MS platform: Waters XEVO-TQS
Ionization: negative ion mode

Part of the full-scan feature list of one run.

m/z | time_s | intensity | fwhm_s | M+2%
198.653 | 1092 | 5.4e6 | 132 | -
172.532 | 1095 | 1.7e7 | 150 | -
220.868 | 1095 | 1.3e7 | 142 | -
240.970 | 1095 | 1.0e7 | 119 | -
178.870 | 1095 | 1.0e7 | 134 | -
118.497 | 1095 | 6.9e6 | 103 | -
241.994 | 1095 | 6.7e6 | 153 | -
265.297 | 1095 | 5.7e6 | 18 | -
238.921 | 1095 | 5.7e6 | 129 | -
195.004 | 1095 | 5.3e6 | 84 | -
154.990 | 1097 | 1.9e7 | 155 | -
221.380 | 1097 | 8.0e6 | 140 | -
310.493 | 1097 | 7.0e6 | 290 | -
94.424 | 1097 | 5.4e6 | 18 | -
173.172 | 1100 | 2.1e7 | 161 | -
179.062 | 1100 | 9.8e6 | 153 | -
256.014 | 1100 | 6.0e6 | 58 | -
136.296 | 1100 | 5.4e6 | 97 | -
197.052 | 1102 | 3.4e7 | 142 | -
196.796 | 1102 | 3.0e7 | 137 | -
173.044 | 1102 | 2.4e7 | 121 | -
196.540 | 1102 | 1.9e7 | 95 | -
154.542 | 1102 | 1.4e7 | 155 | -
86.869 | 1102 | 7.4e6 | 108 | -
283.670 | 1102 | 5.5e6 | 90 | -
169.267 | 1102 | 5.4e6 | 82 | -
179.126 | 1105 | 9.9e6 | 126 | -
154.414 | 1105 | 5.9e6 | 148 | -
198.077 | 1105 | 5.7e6 | 119 | -
179.190 | 1108 | 7.8e6 | 148 | -
239.113 | 1108 | 6.5e6 | 140 | -
86.933 | 1110 | 5.5e6 | 121 | -
173.236 | 1113 | 1.8e7 | 155 | -
241.930 | 1113 | 7.0e6 | 155 | -
172.468 | 1116 | 1.2e7 | 150 | -
199.229 | 1116 | 6.0e6 | 187 | -
297.050 | 1121 | 6.6e6 | 129 | -
224.965 | 1121 | 5.4e6 | 16 | -
198.717 | 1121 | 5.3e6 | 69 | -
232.391 | 1126 | 5.9e6 | 240 | -
307.164 | 1126 | 5.5e6 | 74 | -
173.364 | 1129 | 8.0e6 | 174 | -
344.998 | 1131 | 5.3e6 | 74 | -
294.873 | 1134 | 5.5e6 | 90 | -
294.745 | 1134 | 5.5e6 | 53 | -
199.293 | 1134 | 5.4e6 | 150 | -
280.981 | 1139 | 6.9e6 | 274 | -
242.250 | 1139 | 6.7e6 | 153 | -
137.960 | 1139 | 5.5e6 | 100 | -
256.783 | 1142 | 1.5e7 | 271 | -
239.049 | 1142 | 7.1e6 | 198 | -
280.789 | 1142 | 6.3e6 | 298 | -
312.158 | 1142 | 6.3e6 | 79 | -
281.237 | 1147 | 5.9e6 | 292 | -
224.965 | 1150 | 5.6e6 | 24 | -
256.975 | 1153 | 1.9e7 | 213 | -
240.650 | 1153 | 5.4e6 | 208 | -
314.847 | 1153 | 5.4e6 | 37 | -
255.758 | 1155 | 5.6e6 | 321 | -
255.822 | 1158 | 5.6e6 | 366 | -
326.882 | 1160 | 6.0e6 | 37 | -
232.775 | 1166 | 1.3e7 | 263 | -
266.513 | 1166 | 6.4e6 | 119 | -
197.821 | 1166 | 5.6e6 | 21 | -
280.853 | 1168 | 7.0e6 | 250 | -
171.252 | 1171 | 5.7e6 | 145 | -
281.109 | 1182 | 8.3e6 | 248 | -
169.331 | 1182 | 5.5e6 | 71 | -
156.655 | 1184 | 5.5e6 | 100 | -
257.167 | 1187 | 1.5e7 | 242 | -
257.295 | 1187 | 1.0e7 | 213 | -
257.359 | 1187 | 6.9e6 | 208 | -
58.506 | 1187 | 6.5e6 | 79 | -
294.937 | 1187 | 5.8e6 | 26 | -
292.633 | 1189 | 7.3e6 | 285 | -
283.734 | 1189 | 5.5e6 | 26 | -
255.950 | 1192 | 6.9e6 | 321 | -
257.231 | 1197 | 1.3e7 | 216 | -
296.794 | 1197 | 5.6e6 | 108 | -
227.142 | 1200 | 5.9e6 | 234 | -
256.655 | 1203 | 1.6e7 | 245 | -
297.242 | 1203 | 5.7e6 | 105 | -
279.125 | 1203 | 5.4e6 | 29 | -
255.886 | 1208 | 5.9e6 | 285 | -
284.118 | 1210 | 5.3e6 | 50 | -
170.868 | 1224 | 6.8e6 | 266 | -
268.818 | 1232 | 5.4e6 | 84 | -
267.474 | 1239 | 6.1e6 | 303 | -
269.138 | 1242 | 5.7e6 | 84 | -
227.270 | 1245 | 6.6e6 | 219 | -
314.847 | 1245 | 5.9e6 | 224 | -
292.697 | 1250 | 6.8e6 | 316 | -
199.101 | 1258 | 1.1e7 | 21 | -
199.229 | 1258 | 1.0e7 | 24 | -
199.037 | 1258 | 9.3e6 | 32 | -
198.909 | 1258 | 8.3e6 | 121 | -
198.845 | 1258 | 8.0e6 | 213 | -
199.165 | 1258 | 7.7e6 | 37 | -
280.917 | 1258 | 6.4e6 | 232 | -
242.250 | 1258 | 5.5e6 | 105 | -
198.717 | 1258 | 5.4e6 | 24 | -
314.975 | 1261 | 5.4e6 | 198 | -
325.729 | 1279 | 5.6e6 | 95 | -
253.005 | 1282 | 5.4e6 | 24 | -
297.178 | 1305 | 6.3e6 | 340 | -
314.782 | 1311 | 6.0e6 | 256 | -
312.094 | 1329 | 5.6e6 | 129 | -
155.246 | 1329 | 5.4e6 | 158 | -
314.718 | 1334 | 5.6e6 | 169 | -
297.306 | 1334 | 5.5e6 | 103 | -
315.103 | 1337 | 5.3e6 | 163 | -
255.694 | 1347 | 5.9e6 | 290 | -
296.922 | 1347 | 5.7e6 | 208 | -
280.853 | 1353 | 5.8e6 | 45 | -
312.350 | 1374 | 5.5e6 | 34 | -
264.721 | 1382 | 5.9e6 | 232 | -
312.158 | 1392 | 5.4e6 | 42 | -
242.186 | 1403 | 5.5e6 | 37 | -
199.101 | 1450 | 6.3e6 | 18 | -
76.689 | 1471 | 5.3e6 | 58 | -
